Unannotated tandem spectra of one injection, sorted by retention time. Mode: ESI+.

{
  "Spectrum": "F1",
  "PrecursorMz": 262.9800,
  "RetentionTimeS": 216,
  "mz": [247.1184, 245.1828, 244.1991, 235.2904, 220.9305, 217.2717, 180.9841, 175.2230, 147.1379, 105.0004],
  "i": [95, 999, 141, 165, 203, 87, 129, 100, 80, 171]
}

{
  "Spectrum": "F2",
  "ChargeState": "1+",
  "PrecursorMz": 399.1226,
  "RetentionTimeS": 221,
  "mz": [381.3282, 340.3862, 338.9016, 317.0781, 299.0861, 255.1626, 213.0220, 199.0570],
  "i": [48, 22, 40, 57, 999, 50, 148, 157]
}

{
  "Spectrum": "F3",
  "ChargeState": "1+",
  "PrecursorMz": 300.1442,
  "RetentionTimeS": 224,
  "mz": [283.1935, 282.2722, 258.2783, 254.2685, 240.9925, 240.1675, 220.1764, 218.1601, 212.8425, 175.0960],
  "i": [999, 634, 78, 86, 99, 58, 135, 115, 215, 76]
}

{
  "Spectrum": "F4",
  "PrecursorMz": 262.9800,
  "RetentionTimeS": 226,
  "mz": [245.8253, 245.2149, 207.0182, 204.9257, 204.2257, 203.1338, 189.1290, 165.1278, 132.0872, 104.9915],
  "i": [61, 421, 41, 45, 78, 78, 61, 78, 999, 197]
}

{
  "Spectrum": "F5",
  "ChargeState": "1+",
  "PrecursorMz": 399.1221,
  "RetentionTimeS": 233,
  "mz": [381.2598, 353.3799, 341.0131, 338.9803, 316.7520, 299.1361, 273.2475, 255.1552, 213.1037, 199.1364],
  "i": [92, 20, 26, 29, 44, 999, 27, 95, 146, 197]
}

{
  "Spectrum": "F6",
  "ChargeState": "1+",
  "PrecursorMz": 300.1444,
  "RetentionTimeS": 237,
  "mz": [282.3105, 265.2542, 264.1399, 244.8580, 243.1601, 241.1829, 240.0390, 220.2010, 216.2675, 162.1035],
  "i": [999, 58, 145, 59, 147, 54, 224, 54, 65, 54]
}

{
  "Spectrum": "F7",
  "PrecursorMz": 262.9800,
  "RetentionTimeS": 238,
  "mz": [245.2251, 228.1981, 221.9497, 219.2071, 205.1216, 203.1209, 179.0359, 149.1631, 132.1087, 105.0919],
  "i": [314, 44, 85, 75, 86, 46, 48, 52, 999, 130]
}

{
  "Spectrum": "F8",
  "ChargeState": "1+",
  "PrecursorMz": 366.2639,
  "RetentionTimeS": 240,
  "mz": [349.3551, 348.2770, 331.3222, 330.2775, 308.1766, 306.2711, 285.0015, 280.9585, 279.1959, 199.2319],
  "i": [999, 878, 193, 289, 213, 205, 267, 274, 787, 152]
}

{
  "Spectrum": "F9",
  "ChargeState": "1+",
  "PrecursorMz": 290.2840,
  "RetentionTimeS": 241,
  "mz": [274.1381, 273.1362, 272.1618, 254.2919, 227.1094, 226.1879, 205.1612, 187.9287, 169.0881, 136.1762],
  "i": [65, 999, 234, 91, 194, 80, 59, 64, 129, 53]
}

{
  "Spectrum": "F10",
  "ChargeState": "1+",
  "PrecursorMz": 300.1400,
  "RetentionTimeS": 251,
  "mz": [283.2361, 282.1574, 264.0073, 258.1024, 256.0775, 254.1243, 241.0155, 240.1076, 238.1002, 223.0839],
  "i": [807, 999, 100, 92, 116, 120, 83, 268, 94, 78]
}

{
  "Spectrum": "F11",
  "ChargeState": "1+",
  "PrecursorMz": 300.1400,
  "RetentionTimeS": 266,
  "mz": [283.2159, 282.2228, 258.8734, 257.2124, 243.2072, 242.1483, 240.2845, 213.1750, 212.1926, 163.1934],
  "i": [999, 513, 86, 114, 125, 74, 180, 77, 135, 109]
}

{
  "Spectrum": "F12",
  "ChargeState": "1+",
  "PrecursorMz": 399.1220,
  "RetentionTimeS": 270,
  "mz": [381.1563, 340.7010, 338.9512, 317.0027, 299.1242, 255.2529, 213.0141, 199.0524],
  "i": [46, 22, 60, 22, 999, 55, 139, 218]
}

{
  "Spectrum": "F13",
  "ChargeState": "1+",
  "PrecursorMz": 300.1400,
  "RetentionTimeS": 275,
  "mz": [283.2651, 282.2788, 264.8502, 259.0484, 256.9211, 255.8900, 242.2219, 241.2103, 197.1566, 157.2000],
  "i": [999, 791, 220, 107, 114, 234, 156, 129, 90, 84]
}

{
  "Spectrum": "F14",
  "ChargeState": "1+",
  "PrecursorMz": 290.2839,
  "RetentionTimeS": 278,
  "mz": [273.1475, 272.1211, 247.1502, 233.1615, 228.1599, 226.8910, 205.0427, 193.0482, 192.0655, 185.0167],
  "i": [999, 267, 113, 77, 125, 199, 247, 95, 121, 91]
}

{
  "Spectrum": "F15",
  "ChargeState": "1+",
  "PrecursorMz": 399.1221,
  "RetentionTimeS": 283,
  "mz": [381.4211, 341.0645, 339.1722, 299.1725, 255.2574, 213.0225, 199.1200],
  "i": [53, 38, 24, 999, 52, 116, 220]
}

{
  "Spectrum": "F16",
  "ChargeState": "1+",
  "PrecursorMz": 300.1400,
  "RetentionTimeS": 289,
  "mz": [283.2108, 282.2182, 276.8459, 271.1809, 265.1285, 264.1765, 258.2612, 256.9208, 243.0173, 240.9630],
  "i": [559, 999, 84, 76, 125, 171, 55, 159, 58, 65]
}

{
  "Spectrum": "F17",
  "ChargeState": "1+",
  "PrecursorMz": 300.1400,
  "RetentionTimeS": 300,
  "mz": [291.1679, 283.2034, 282.3437, 281.7038, 246.1385, 240.0964, 213.0909, 197.1732, 156.1123, 82.9428],
  "i": [240, 999, 806, 368, 104, 279, 126, 119, 121, 133]
}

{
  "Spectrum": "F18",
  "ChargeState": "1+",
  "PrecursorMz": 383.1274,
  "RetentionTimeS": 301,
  "mz": [366.3195, 365.2500, 356.8217, 347.0961, 325.0186, 323.0192, 300.9127, 281.0932, 271.1466, 112.9665],
  "i": [256, 999, 200, 341, 422, 705, 280, 139, 142, 187]
}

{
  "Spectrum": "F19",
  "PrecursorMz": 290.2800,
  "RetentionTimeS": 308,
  "mz": [273.1757, 272.1469, 248.0667, 247.0615, 233.1994, 226.8387, 205.0783, 179.1583, 147.1031, 128.9577],
  "i": [999, 133, 141, 149, 137, 298, 115, 80, 99, 115]
}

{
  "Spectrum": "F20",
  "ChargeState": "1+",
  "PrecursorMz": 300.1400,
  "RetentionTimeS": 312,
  "mz": [283.1035, 282.2941, 265.1314, 258.0751, 255.2051, 241.9107, 240.2619, 231.1925, 167.9924, 123.1100],
  "i": [864, 999, 153, 111, 87, 83, 172, 137, 351, 166]
}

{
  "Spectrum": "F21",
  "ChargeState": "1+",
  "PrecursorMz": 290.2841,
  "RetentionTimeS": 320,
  "mz": [273.1499, 272.2251, 248.2688, 234.1748, 233.1461, 230.2744, 227.2239, 209.0477, 204.9187, 129.0850],
  "i": [999, 90, 124, 42, 51, 218, 72, 56, 90, 55]
}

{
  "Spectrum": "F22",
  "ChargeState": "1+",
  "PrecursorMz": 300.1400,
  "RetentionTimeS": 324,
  "mz": [282.2660, 254.2426, 243.9670, 240.2187, 219.1409, 215.0766, 211.1379, 170.1846, 144.9515, 133.1098],
  "i": [999, 65, 63, 109, 61, 62, 76, 143, 64, 76]
}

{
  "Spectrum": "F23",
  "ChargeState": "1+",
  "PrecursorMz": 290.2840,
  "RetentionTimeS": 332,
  "mz": [273.1684, 231.0753, 230.0916, 227.0300, 216.2665, 206.0051, 203.1656, 184.9995, 165.1590, 149.1735],
  "i": [999, 58, 74, 206, 153, 63, 64, 77, 75, 72]
}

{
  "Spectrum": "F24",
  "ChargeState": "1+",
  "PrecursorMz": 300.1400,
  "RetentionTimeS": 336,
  "mz": [283.3015, 282.2258, 280.7542, 268.2972, 244.1461, 215.0504, 200.1626, 198.2329, 186.1001, 95.0432],
  "i": [999, 970, 78, 89, 74, 67, 77, 118, 75, 86]
}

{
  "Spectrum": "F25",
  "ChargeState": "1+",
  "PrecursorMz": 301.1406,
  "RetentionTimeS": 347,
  "mz": [301.1435, 284.1768, 283.2243, 243.0356, 242.1192, 241.0880, 240.2835, 213.1130, 201.1895, 199.0852],
  "i": [677, 420, 973, 410, 278, 531, 999, 253, 318, 249]
}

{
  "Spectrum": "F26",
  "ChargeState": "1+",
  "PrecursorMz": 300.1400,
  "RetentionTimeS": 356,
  "mz": [290.1402, 284.0498, 283.2247, 282.2684, 258.1539, 254.2243, 241.1218, 240.2523, 215.2631, 212.2311],
  "i": [54, 171, 540, 999, 195, 73, 153, 234, 108, 92]
}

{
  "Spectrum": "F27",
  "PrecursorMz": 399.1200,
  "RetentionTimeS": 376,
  "mz": [399.1226, 340.8821, 299.1615, 296.2952, 213.0546, 199.0731, 143.0105, 128.9535, 101.0959],
  "i": [999, 17, 42, 14, 404, 125, 19, 15, 13]
}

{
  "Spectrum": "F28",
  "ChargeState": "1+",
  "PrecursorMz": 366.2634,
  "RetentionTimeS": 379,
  "mz": [358.3996, 349.3627, 348.3368, 338.2927, 321.3220, 308.2134, 306.2557, 284.9541, 280.9904, 279.1573],
  "i": [115, 518, 522, 141, 126, 168, 244, 136, 260, 999]
}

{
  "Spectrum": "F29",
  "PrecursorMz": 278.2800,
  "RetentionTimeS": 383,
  "mz": [261.2745, 260.1668, 250.1231, 235.1383, 234.0253, 218.9490, 205.0971, 202.1384, 180.1138, 110.9811],
  "i": [120, 270, 263, 133, 325, 539, 999, 193, 142, 170]
}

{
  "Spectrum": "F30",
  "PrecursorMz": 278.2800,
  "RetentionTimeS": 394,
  "mz": [261.2588, 260.1423, 236.2369, 218.9756, 218.0719, 214.1393, 203.8755, 190.9730, 168.0793, 122.0822],
  "i": [308, 999, 54, 271, 161, 189, 94, 76, 49, 84]
}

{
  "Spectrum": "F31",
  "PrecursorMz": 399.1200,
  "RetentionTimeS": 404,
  "mz": [381.4651, 341.2309, 299.1417, 296.2989, 255.2065, 213.1526, 199.0500],
  "i": [32, 26, 999, 106, 24, 28, 166]
}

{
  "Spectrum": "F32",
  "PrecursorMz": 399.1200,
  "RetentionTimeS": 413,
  "mz": [399.1227, 340.8819, 299.1617, 296.2944, 234.9176, 213.0547, 199.0731, 143.0103, 128.9535, 101.0958],
  "i": [999, 33, 47, 24, 14, 406, 143, 18, 20, 16]
}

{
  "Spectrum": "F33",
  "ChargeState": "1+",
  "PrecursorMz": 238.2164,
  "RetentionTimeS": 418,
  "mz": [221.1512, 220.2164, 210.0927, 196.0479, 182.2230, 180.1713, 166.1717, 163.1827, 123.0609, 81.0621],
  "i": [364, 909, 139, 341, 220, 999, 124, 162, 130, 143]
}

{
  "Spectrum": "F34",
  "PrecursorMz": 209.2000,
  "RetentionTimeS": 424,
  "mz": [191.0951, 182.2190, 173.2146, 166.9809, 151.1036, 149.0076, 139.1729],
  "i": [862, 69, 23, 617, 45, 999, 33]
}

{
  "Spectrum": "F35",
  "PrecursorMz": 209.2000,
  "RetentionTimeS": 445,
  "mz": [190.9583, 182.2127, 167.0896, 151.1545, 148.9663, 139.1060],
  "i": [878, 48, 446, 30, 999, 75]
}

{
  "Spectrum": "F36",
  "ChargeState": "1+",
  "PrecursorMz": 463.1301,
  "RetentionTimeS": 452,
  "mz": [436.8794, 413.4815, 380.8755, 365.0194, 343.1296, 322.9099, 274.2374, 245.8019, 164.9204, 128.9536],
  "i": [65, 62, 87, 65, 116, 58, 66, 60, 184, 999]
}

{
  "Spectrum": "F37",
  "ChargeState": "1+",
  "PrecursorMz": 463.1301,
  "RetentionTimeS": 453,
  "mz": [446.2184, 445.3355, 444.4926, 427.3148, 405.3506, 403.0836, 380.9944, 379.0060, 305.2216, 128.9495],
  "i": [456, 999, 244, 141, 339, 372, 216, 235, 89, 90]
}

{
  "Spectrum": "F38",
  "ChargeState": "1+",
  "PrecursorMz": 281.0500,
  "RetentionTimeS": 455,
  "mz": [263.2868, 253.2284, 245.2082, 239.2248, 235.2529, 221.1016, 207.1322, 206.0875, 205.1354, 194.1600],
  "i": [999, 125, 369, 126, 207, 177, 751, 381, 210, 353]
}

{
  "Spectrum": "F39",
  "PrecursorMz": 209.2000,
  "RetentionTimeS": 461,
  "mz": [191.1285, 182.2056, 181.2300, 173.1792, 167.0327, 165.0851, 153.1607, 151.0528, 149.0073, 139.1599],
  "i": [999, 94, 31, 23, 389, 23, 23, 59, 835, 46]
}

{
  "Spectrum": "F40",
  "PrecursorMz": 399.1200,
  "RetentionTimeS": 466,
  "mz": [381.2367, 341.0407, 339.0876, 317.0655, 299.1501, 296.2663, 255.2699, 213.1178, 199.0848, 129.1420],
  "i": [50, 37, 30, 55, 999, 307, 48, 46, 198, 27]
}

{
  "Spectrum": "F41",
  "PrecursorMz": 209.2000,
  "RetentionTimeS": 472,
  "mz": [191.8250, 190.9918, 168.0582, 167.0857, 153.0264, 151.1556, 148.9503],
  "i": [20, 952, 21, 402, 30, 53, 999]
}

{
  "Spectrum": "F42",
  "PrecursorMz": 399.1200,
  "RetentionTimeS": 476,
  "mz": [381.2843, 380.2887, 341.1750, 316.9263, 299.1318, 296.3562, 255.1371, 213.0313, 199.0331, 129.1333],
  "i": [87, 28, 36, 42, 999, 211, 78, 49, 152, 25]
}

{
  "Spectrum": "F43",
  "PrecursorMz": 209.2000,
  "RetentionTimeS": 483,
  "mz": [191.0628, 182.1788, 166.9922, 163.1242, 151.0630, 149.0037],
  "i": [944, 95, 418, 23, 30, 999]
}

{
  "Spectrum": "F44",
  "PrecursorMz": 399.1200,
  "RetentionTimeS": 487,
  "mz": [381.2736, 341.1529, 339.0643, 317.0807, 311.2950, 299.1128, 296.3240, 255.2009, 213.0315, 199.1379],
  "i": [99, 57, 29, 37, 33, 999, 224, 76, 36, 144]
}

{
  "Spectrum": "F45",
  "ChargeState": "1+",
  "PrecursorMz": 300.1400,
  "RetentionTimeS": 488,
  "mz": [283.2047, 282.2495, 258.2223, 242.1613, 240.1787, 225.1246, 214.9237, 213.1454, 128.1079, 112.9812],
  "i": [999, 839, 127, 151, 125, 105, 145, 93, 119, 99]
}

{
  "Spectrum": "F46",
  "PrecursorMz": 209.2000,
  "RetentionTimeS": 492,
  "mz": [192.0671, 191.0632, 181.0272, 167.1240, 163.2073, 153.1316, 151.1730, 149.0470, 123.1428, 83.1143],
  "i": [45, 987, 32, 668, 35, 21, 21, 999, 27, 21]
}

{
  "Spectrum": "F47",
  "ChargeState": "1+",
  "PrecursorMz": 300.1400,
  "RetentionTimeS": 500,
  "mz": [283.1291, 282.1821, 272.1959, 265.2115, 259.1487, 258.2465, 254.2196, 240.2537, 226.2166, 187.1805],
  "i": [850, 999, 260, 111, 186, 154, 86, 143, 187, 89]
}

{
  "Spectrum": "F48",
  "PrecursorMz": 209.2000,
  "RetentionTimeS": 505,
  "mz": [191.1428, 189.8134, 182.2320, 167.0558, 151.1833, 148.9945],
  "i": [913, 44, 59, 474, 46, 999]
}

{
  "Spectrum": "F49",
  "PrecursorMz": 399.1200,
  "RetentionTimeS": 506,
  "mz": [381.0675, 341.1580, 338.7504, 316.9015, 314.0892, 299.0863, 296.3082, 255.1418, 213.0583, 199.0939],
  "i": [103, 36, 39, 32, 27, 999, 140, 78, 35, 141]
}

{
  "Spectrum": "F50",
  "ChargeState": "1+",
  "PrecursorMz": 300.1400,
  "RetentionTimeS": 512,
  "mz": [283.1973, 282.2308, 276.8493, 272.0207, 264.1428, 241.9911, 240.0906, 197.2012, 185.1966, 156.1672],
  "i": [989, 999, 104, 133, 122, 137, 164, 87, 103, 92]
}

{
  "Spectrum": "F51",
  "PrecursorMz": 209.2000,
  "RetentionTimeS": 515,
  "mz": [191.0165, 182.2195, 166.9734, 151.1028, 149.0844],
  "i": [985, 90, 564, 22, 999]
}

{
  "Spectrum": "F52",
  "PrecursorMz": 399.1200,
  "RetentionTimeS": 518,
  "mz": [381.2665, 380.4117, 341.3406, 339.0004, 316.9066, 299.1353, 296.3502, 255.1523, 199.0093, 129.0651],
  "i": [65, 38, 30, 28, 45, 999, 126, 73, 164, 26]
}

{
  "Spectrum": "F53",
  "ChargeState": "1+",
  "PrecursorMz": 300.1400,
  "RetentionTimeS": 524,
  "mz": [283.1509, 282.2365, 270.9542, 268.3254, 258.1813, 245.0760, 240.0780, 218.2411, 204.0078, 170.1845],
  "i": [594, 999, 358, 72, 277, 74, 512, 105, 83, 106]
}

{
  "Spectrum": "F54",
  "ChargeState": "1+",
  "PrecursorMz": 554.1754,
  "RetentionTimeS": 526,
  "mz": [537.3823, 536.5549, 535.6582, 496.3998, 494.1171, 473.1494, 472.0242, 469.1120, 371.1308, 313.2801],
  "i": [743, 620, 389, 290, 306, 311, 231, 510, 999, 373]
}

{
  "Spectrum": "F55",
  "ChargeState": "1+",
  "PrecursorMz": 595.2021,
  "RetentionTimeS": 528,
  "mz": [578.5477, 577.4066, 576.7962, 550.8774, 537.4589, 534.9559, 513.0529, 510.8439, 510.0224, 457.3944],
  "i": [326, 338, 352, 518, 388, 999, 751, 579, 522, 440]
}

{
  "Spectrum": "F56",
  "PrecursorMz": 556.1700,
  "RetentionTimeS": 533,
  "mz": [513.5221, 475.9028, 440.4893, 392.9067, 392.8236, 334.8636, 310.9048, 283.2647, 133.0859, 128.9536],
  "i": [284, 217, 268, 327, 344, 385, 510, 347, 464, 999]
}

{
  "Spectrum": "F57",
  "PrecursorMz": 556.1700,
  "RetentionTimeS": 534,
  "mz": [547.4545, 539.3531, 538.4077, 499.0194, 498.3917, 496.2833, 474.8575, 471.8018, 470.8293, 371.1593],
  "i": [188, 999, 492, 166, 243, 160, 220, 160, 369, 237]
}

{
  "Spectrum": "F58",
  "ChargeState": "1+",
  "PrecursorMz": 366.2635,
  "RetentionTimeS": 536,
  "mz": [349.3076, 348.3243, 322.0501, 309.3836, 308.2651, 306.2855, 284.9662, 281.0696, 279.2501, 251.0858],
  "i": [708, 319, 181, 199, 116, 139, 141, 436, 999, 102]
}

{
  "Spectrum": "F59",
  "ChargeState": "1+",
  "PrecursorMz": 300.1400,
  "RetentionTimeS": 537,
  "mz": [283.2400, 282.2279, 258.1684, 241.0059, 240.1146, 215.0045, 214.1607, 192.2329, 168.1717, 123.9213],
  "i": [999, 822, 200, 65, 82, 109, 73, 105, 92, 73]
}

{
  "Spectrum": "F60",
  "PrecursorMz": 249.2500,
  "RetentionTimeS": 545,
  "mz": [232.1593, 231.1566, 203.1827, 165.0820, 161.1110, 132.1316, 118.1133],
  "i": [30, 130, 26, 27, 24, 999, 237]
}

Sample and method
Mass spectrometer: LTQ Velos ETD
Run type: blank
Method: LC-MS/MS lipidomics positive mode
Dataset: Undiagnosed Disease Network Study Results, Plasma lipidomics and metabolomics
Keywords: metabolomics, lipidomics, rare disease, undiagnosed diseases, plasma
